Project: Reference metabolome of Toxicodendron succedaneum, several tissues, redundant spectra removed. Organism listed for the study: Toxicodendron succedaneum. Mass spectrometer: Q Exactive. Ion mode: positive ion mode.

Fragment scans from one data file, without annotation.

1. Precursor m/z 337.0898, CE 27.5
m/e  int
55.7735  33
63.3387  29
66.7296  27
70.7305  105
89.5267  31
142.1737  31
145.2041  31
166.3604  30
198.5474  33
214.5852  34
337.0873  999

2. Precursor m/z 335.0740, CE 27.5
m/e  int
61.0292  121
85.0294  125
98.9761  161
101.0088  298
119.0192  288
143.0188  245
145.0349  213
155.0186  225
161.0288  239
173.0294  164
185.0298  241
203.0400  154
215.0042  152
219.0169  120
235.0677  119
245.0508  249
303.0552  181
335.0694  999

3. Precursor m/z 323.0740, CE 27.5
m/e  int
70.0122  236
70.0156  47
85.8931  51
94.9304  56
143.0189  81
161.0286  68
170.1878  54
323.0743  999

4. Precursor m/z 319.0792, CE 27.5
m/e  int
56.9656  262
61.0291  427
75.0501  245
98.9754  277
110.9756  271
220.0415  636
245.0645  307
319.0754  999

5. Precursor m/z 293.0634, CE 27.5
m/e  int
101.0088  88
143.0194  239
155.0191  67
161.0291  118
173.0294  126
185.0300  47
203.0407  76
293.0621  999

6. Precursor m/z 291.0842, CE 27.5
m/e  int
56.9656  930
98.9758  999
119.0200  533
121.0170  397
124.9911  987
143.0021  420
161.0110  420
170.9971  567
219.0352  533
249.0275  761

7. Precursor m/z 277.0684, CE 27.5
m/e  int
61.8955  274
97.9873  351
101.0087  833
111.0441  369
119.0195  622
131.0183  365
137.1364  296
143.0191  628
161.0300  898
163.0407  369
179.0199  300
185.0295  564
197.0295  328
245.0510  999
251.0022  294

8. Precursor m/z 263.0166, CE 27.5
m/e  int
50.4367  189
55.6316  167
64.2193  175
65.0774  174
65.2545  179
69.8084  999
90.7257  177
143.0189  231
263.0172  491

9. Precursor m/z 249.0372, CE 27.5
m/e  int
94.9301  290
98.9758  177
101.0087  119
119.0189  70
158.9966  98
249.0373  999

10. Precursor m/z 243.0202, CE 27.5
m/e  int
56.9657  33
82.9984  41
98.9759  242
101.0089  303
116.9864  119
119.0193  381
134.9983  37
137.0294  37
140.9885  70
158.9991  221
177.0097  729
182.9985  45
201.0091  176
217.0411  143
219.0202  999
220.0213  78
225.0089  94
243.0200  553

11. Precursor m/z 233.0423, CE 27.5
m/e  int
55.5616  206
69.8723  999
69.8763  342
79.1293  172
160.0864  233
172.7289  183
184.9106  181
207.6652  173

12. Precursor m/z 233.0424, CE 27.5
m/e  int
56.9657  685
61.0295  502
71.0219  944
74.0609  371
84.0814  387
86.0969  536
101.0092  705
119.0186  578
128.0718  358
133.0341  391
143.0195  693
161.0298  999

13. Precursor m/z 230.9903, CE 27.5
m/e  int
56.9655  546
58.8963  199
70.0660  439
93.0162  482
98.9757  310
101.0090  595
103.0067  528
116.0707  430
119.0195  460
121.0166  674
137.0292  246
153.0371  349
161.0297  347
185.0293  393
189.0247  502
213.0390  333
213.0585  999

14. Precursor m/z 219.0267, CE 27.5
m/e  int
54.0197  407
98.9759  838
158.9974  352
219.0260  999

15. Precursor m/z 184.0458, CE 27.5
m/e  int
56.9657  52
69.0344  34
73.0292  29
82.9984  78
85.0292  28
98.9761  42
101.0089  605
102.0095  29
119.0192  999
120.0196  34
124.0246  39
137.0296  141
142.0350  218
143.0192  61
160.0455  29
161.0296  233
179.0402  100
184.0456  38

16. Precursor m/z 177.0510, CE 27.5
m/e  int
56.9657  138
57.0344  89
69.0344  75
73.0293  89
85.0290  78
98.9758  232
98.9846  82
101.0086  72
113.0088  367
116.9861  84
119.0186  164
128.0233  126
131.0191  999
136.0247  76
149.0302  105
154.0350  400
155.0190  86
173.0295  128

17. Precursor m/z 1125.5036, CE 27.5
m/e  int
425.1633  61
426.1697  44
439.1340  76
441.1932  192
453.1527  96
467.1720  163
468.1785  99
469.1891  76
481.1486  100
495.1656  166
496.1701  229
555.2249  179
583.2194  505
584.2211  66
615.2455  42
642.2327  187
643.2387  999
644.2394  63

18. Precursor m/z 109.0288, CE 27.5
m/e  int
51.0239  24
53.0395  553
55.0188  67
56.9657  36
67.0551  50
81.0342  999
81.0704  25
109.0288  259

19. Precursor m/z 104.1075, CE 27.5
m/e  int
58.0660  47
59.0738  17
60.0817  525
104.1075  999

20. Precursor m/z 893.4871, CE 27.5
m/e  int
67.0551  88
73.0292  34
79.0550  41
81.0706  55
85.0290  45
91.0548  32
93.0704  36
97.0291  44
109.1018  57
184.0736  73
413.1783  110
541.2263  48
551.2829  80
723.3926  999
724.3958  50
751.4275  36
779.4171  31
893.4890  135

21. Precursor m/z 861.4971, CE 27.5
m/e  int
61.0293  51
67.0551  64
69.0343  26
73.0292  38
79.0550  31
81.0706  42
85.0290  51
91.0396  35
95.0862  35
97.0290  49
109.1017  46
413.1794  48
519.2933  99
578.3074  26
691.4028  999
692.4076  52
747.4253  28
861.4973  42

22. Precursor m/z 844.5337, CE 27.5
m/e  int
60.0817  62
71.0738  42
86.0971  314
98.9847  38
104.1075  37
125.0001  215
184.0734  999
844.5333  27

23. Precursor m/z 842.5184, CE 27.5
m/e  int
60.0817  67
71.0738  46
86.0971  342
98.9848  42
104.1075  39
125.0001  232
184.0735  999
842.5176  30

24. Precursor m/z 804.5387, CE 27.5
m/e  int
60.0816  63
71.0738  49
86.0971  330
98.9847  37
104.1075  27
125.0001  219
184.0735  999
804.5387  71

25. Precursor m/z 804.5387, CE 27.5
m/e  int
60.0817  59
71.0738  36
86.0971  305
98.9847  33
104.1076  36
125.0001  204
184.0735  999

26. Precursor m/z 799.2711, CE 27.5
m/e  int
101.0089  164
119.0193  410
133.1013  214
143.0189  94
161.0297  113
209.1029  96
215.0921  105
233.1024  259
251.1131  999
263.1134  105
269.1236  361
293.1231  207
311.1336  159
337.1130  234
353.1445  98
397.1346  235
413.1664  115
457.1561  428

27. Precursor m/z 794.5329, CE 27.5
m/e  int
60.0817  57
71.0738  36
86.0971  305
98.9847  36
104.1075  26
125.0001  199
184.0735  999
794.5336  31

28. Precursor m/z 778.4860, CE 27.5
m/e  int
60.0817  57
71.0738  36
86.0971  321
98.9847  33
104.1075  21
125.0001  210
184.0735  999
710.4387  74

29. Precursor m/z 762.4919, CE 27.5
m/e  int
60.0817  56
71.0738  32
86.0971  299
98.9847  41
104.1075  24
125.0001  211
184.0735  999
712.4556  49

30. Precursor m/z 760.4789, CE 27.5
m/e  int
60.0816  64
67.0551  46
71.0738  40
79.0550  37
81.0342  50
81.0705  45
86.0971  305
91.0550  37
93.0705  38
95.0497  24
95.0861  30
98.9847  32
125.0001  217
184.0735  999
267.1593  56
335.2582  52
527.3737  37
710.4407  39

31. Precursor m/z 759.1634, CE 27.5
m/e  int
98.9759  687
110.9758  316
116.9863  212
128.9861  251
158.9966  265
170.9966  439
182.9966  253
189.0072  303
201.0072  556
219.0179  434
237.0283  187
243.0177  264
261.0284  999
279.0390  408
321.0498  333
381.0706  184
417.0473  843
441.0920  880

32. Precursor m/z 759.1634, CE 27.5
m/e  int
98.9759  687
110.9758  316
116.9863  212
128.9861  251
158.9966  265
170.9966  439
182.9966  253
189.0072  303
201.0072  556
219.0179  434
237.0283  187
243.0177  264
261.0284  999
279.0390  408
321.0498  333
381.0706  184
417.0473  843
441.0920  880

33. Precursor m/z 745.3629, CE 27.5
m/e  int
61.0293  51
67.0551  78
69.0343  35
73.0292  33
81.0342  60
81.0708  34
85.0291  59
91.0396  34
91.0547  33
97.0290  45
109.1016  69
173.1176  28
413.1782  122
469.2054  65
501.2315  28
641.3145  999
642.3180  48
745.3529  314

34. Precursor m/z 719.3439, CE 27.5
m/e  int
184.0739  29
225.1398  26
251.0819  22
417.1705  35
418.1740  33
431.1875  23
432.1948  23
433.2029  49
447.2191  101
475.2133  231
476.2192  51
503.2124  24
535.2346  157
547.2354  24
562.2575  53
621.2724  40
622.2791  999
623.2829  51

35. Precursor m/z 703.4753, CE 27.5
m/e  int
55.0550  17
60.0817  26
67.0551  48
79.0551  35
81.0707  47
83.0863  19
86.0971  105
89.0604  19
91.0551  33
93.0704  34
95.0862  34
98.9850  17
125.0001  87
184.0735  371
185.0773  51
335.2197  92
391.2460  56
703.4758  999

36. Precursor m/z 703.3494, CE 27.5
m/e  int
184.0737  21
459.2184  43
468.1899  15
469.1993  41
470.2084  29
483.2183  141
484.2269  92
485.2336  47
543.2346  16
547.2718  31
570.2632  16
571.2721  34
587.2626  16
606.2826  21
630.2839  100
631.2902  38
643.3276  39
703.3494  999

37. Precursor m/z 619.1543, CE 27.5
m/e  int
56.9657  113
98.9759  999
116.9862  369
134.9966  72
153.0183  49
158.9966  537
161.0295  32
177.0072  419
219.0178  284
229.0018  54
237.0283  69
243.0531  35
303.0742  79
321.0849  82
355.0337  37
373.0442  76
415.0546  57
619.1549  476

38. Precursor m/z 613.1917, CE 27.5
m/e  int
56.9656  76
98.9759  111
153.0185  53
156.0333  311
168.0332  221
174.0440  276
184.0285  88
186.0440  724
202.0393  58
204.0546  385
219.0185  77
237.0277  83
297.1124  129
304.0490  113
322.0599  772
330.0863  64
340.0702  219
484.1132  999

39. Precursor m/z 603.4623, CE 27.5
m/e  int
55.0551  620
57.0708  534
67.0551  701
69.0707  481
71.0863  409
79.0550  497
81.0706  782
83.0862  419
91.0549  909
95.0861  655
105.0703  617
117.0702  469
131.0858  848
143.0857  999
145.1013  934
273.1850  631
313.2738  921
603.4576  545

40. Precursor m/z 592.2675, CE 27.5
m/e  int
159.2019  98
235.0650  104
247.7467  102
311.7045  113
312.7256  99
445.2008  375
446.2086  149
452.7845  109
470.6544  107
526.9177  104
533.2521  198
578.5281  118
592.2688  999

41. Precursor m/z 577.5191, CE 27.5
m/e  int
57.0707  170
67.0547  165
69.0710  206
84.8966  157
202.2030  163
247.8824  162
254.7149  159
277.9334  150
405.2079  222
431.1874  999
432.1964  309
433.1952  204
519.2384  249
577.5137  395

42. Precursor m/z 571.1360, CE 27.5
m/e  int
101.0088  135
119.0193  212
131.0192  93
143.0189  294
145.0348  120
155.0191  219
161.0297  204
167.0192  116
173.0298  215
185.0299  364
197.0298  163
203.0401  108
245.0510  999
263.0616  126
275.0607  161
289.0409  169
305.0719  112
365.0932  150

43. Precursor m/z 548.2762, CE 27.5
m/e  int
402.1835  28
403.1896  34
404.1956  52
417.2097  31
418.2131  60
431.1855  30
432.1839  64
433.2413  33
434.2431  138
445.1943  26
446.2002  100
447.2099  35
460.2193  50
461.2296  158
462.2370  136
474.2369  39
520.2800  27
548.2744  999

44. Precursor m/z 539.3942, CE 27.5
m/e  int
55.0552  474
57.0708  880
67.0551  906
71.0864  521
79.0550  688
81.0706  879
83.0863  409
91.0549  467
93.0704  522
95.0861  939
109.1017  435
135.1171  540
145.1010  426
163.1117  584
227.1280  999
283.1544  533
313.2739  931
521.3860  465

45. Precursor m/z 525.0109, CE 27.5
m/e  int
56.9657  37
98.9759  999
116.9863  423
134.9966  104
240.9870  120
258.9981  937
274.9769  57
277.0085  749
283.0002  184
298.9781  55
301.0104  148
316.9886  62
359.0010  67
382.9994  281
401.0105  800
402.0126  45
419.0233  82
525.0131  398

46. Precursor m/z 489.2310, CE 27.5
m/e  int
79.0186  44
81.0342  22
109.0289  45
109.1017  46
119.0859  22
125.0236  26
135.1171  40
143.0342  45
153.0184  999
193.1590  44
279.0504  29
489.2309  194

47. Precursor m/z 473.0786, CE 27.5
m/e  int
85.0291  217
98.9758  357
119.0194  175
131.0191  186
143.0190  237
153.0181  185
155.0190  237
161.0298  213
173.0296  281
185.0290  162
203.0395  303
211.0090  269
219.0353  194
221.0509  441
303.0561  999
321.0671  332
355.0514  397
373.0619  163

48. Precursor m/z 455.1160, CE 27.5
m/e  int
112.8961  999
455.1166  168

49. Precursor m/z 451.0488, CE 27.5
m/e  int
50.0715  13
112.8960  21
195.9386  12
269.3375  13
271.1653  14
336.8563  14
451.0492  999

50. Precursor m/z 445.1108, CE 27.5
m/e  int
70.0291  326
70.9530  71
135.9173  64
140.0655  62
148.9628  67
168.9994  67
368.0047  74
445.1112  999

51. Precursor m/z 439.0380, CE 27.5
m/e  int
96.9224  999
112.8960  45
174.9410  51
180.9749  312
185.0424  38
186.9411  34
192.9751  100
203.0536  180
210.9846  35
216.9519  123
234.9626  38
240.9962  66
258.9619  36
276.9729  59
277.0919  35
277.1188  67
365.1059  536
381.0798  221

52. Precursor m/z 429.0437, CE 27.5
m/e  int
69.0341  285
85.0290  330
86.0607  400
86.9092  286
97.0290  276
98.9757  466
119.0186  173
145.0157  225
245.0507  180
245.1147  240
245.1418  178
336.3357  191
369.0688  192
429.0401  999

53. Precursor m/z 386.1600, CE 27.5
m/e  int
70.0660  999
121.0650  22
123.0444  112
147.0442  67
149.0600  42
165.0548  43
177.0548  537
234.1126  33
329.1021  119
386.1599  370

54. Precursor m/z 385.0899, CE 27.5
m/e  int
115.9436  107
120.8863  109
233.1594  110
302.7359  133
385.0905  999

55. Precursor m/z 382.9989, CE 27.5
m/e  int
56.9657  72
71.9526  25
98.9759  999
116.9862  468
134.9966  128
240.9864  53
258.9977  719
259.9996  26
277.0082  710
282.9990  20

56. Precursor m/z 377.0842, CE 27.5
m/e  int
85.0286  289
101.0087  404
119.0191  509
131.0190  389
143.0190  236
155.0189  333
157.0345  292
161.0292  275
171.0143  225
173.0292  298
189.0067  232
195.0138  435
213.0247  666
225.0248  254
231.0351  429
275.0246  999
275.0602  329
305.0336  230

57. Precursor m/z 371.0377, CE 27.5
m/e  int
56.0284  420
222.2160  431
367.3408  528
371.0362  999

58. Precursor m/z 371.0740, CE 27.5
m/e  int
85.0289  177
99.0460  173
155.9950  165
191.0391  238
230.2095  182
330.9025  174
360.3290  197
360.3740  179
371.0754  999

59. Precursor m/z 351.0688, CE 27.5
m/e  int
85.0290  145
101.0089  143
103.0064  260
119.0192  148
121.0167  205
131.0191  238
133.0166  192
143.0191  137
145.0345  150
155.0193  264
170.9963  222
173.0294  218
217.0012  348
231.0172  236
249.0273  439
289.0763  195
333.0659  167
351.0701  999

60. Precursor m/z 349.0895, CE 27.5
m/e  int
101.0089  798
113.0086  491
119.0193  608
131.0191  693
143.0190  314
155.0188  328
168.9986  529
169.0686  351
173.0299  271
187.0091  335
187.0787  264
196.9935  399
199.0093  179
215.0040  992
229.0196  628
247.0302  999
259.0288  237
349.0855  475

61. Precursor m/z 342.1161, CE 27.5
m/e  int
180.0632  999
342.1187  243
